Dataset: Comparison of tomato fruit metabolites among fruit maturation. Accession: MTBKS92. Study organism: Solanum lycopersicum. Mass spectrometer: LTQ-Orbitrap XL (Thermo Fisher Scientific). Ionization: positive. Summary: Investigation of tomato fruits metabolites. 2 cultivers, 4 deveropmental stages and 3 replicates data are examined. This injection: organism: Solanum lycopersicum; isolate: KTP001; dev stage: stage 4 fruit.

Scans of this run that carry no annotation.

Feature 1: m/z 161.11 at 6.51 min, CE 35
143.89 100
160.92 2

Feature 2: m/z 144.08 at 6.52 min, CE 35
126.01 1
143.94 100

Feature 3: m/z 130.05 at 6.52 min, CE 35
83.81 32
101.96 1
129.88 100

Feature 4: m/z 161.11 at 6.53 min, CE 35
143.91 100

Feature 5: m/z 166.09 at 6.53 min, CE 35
119.94 100
148.87 5
165.92 22

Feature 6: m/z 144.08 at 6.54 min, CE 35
143.98 100

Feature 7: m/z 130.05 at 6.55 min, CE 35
83.84 34
101.96 1
129.86 100

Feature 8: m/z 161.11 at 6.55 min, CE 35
143.88 100

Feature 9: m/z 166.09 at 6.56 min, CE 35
119.91 100
148.04 2
148.97 5
157.04 3
165.95 25

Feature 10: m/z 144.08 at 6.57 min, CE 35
144.01 100

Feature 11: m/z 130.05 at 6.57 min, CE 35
83.86 33
101.93 1
129.86 100

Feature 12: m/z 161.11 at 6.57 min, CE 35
143.91 100

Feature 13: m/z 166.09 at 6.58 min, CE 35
119.90 100
148.98 5
165.95 24

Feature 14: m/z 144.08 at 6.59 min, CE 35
143.92 100

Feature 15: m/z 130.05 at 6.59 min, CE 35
83.82 35
129.87 100

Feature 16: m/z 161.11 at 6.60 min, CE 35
143.92 100

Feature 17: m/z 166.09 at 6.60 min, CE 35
119.88 100
148.92 4
165.91 25

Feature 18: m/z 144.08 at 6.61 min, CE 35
143.94 100

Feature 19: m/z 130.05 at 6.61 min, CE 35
83.85 31
101.86 1
129.86 100

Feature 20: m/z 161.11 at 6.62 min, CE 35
143.88 100

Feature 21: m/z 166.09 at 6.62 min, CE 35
119.89 100
148.92 4
165.95 20

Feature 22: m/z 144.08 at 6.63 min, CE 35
143.90 100

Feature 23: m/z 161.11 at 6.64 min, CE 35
143.89 100

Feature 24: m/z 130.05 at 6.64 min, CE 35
83.80 32
101.90 1
129.89 100

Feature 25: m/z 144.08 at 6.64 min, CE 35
98.90 12
126.93 100

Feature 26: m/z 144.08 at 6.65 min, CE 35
143.88 100

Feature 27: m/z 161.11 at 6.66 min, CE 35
143.95 100

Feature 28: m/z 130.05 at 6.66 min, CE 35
83.82 33
101.90 1
129.84 100

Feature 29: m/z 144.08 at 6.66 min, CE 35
98.89 10
126.89 100

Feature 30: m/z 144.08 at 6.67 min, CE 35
143.90 100

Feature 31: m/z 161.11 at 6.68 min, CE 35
143.93 100

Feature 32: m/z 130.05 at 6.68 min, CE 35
83.88 32
101.90 1
129.82 100

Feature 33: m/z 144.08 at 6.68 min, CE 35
98.95 10
126.92 100

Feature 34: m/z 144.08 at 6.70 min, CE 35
143.90 100

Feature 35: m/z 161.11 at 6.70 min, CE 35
143.91 100

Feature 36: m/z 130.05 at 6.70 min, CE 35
83.86 31
101.86 1
129.89 100

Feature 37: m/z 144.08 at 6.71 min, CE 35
98.96 10
127.00 100

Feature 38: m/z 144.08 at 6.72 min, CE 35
143.92 100

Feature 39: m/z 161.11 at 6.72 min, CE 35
143.95 100

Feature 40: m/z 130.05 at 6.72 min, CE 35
83.84 33
101.89 1
129.87 100
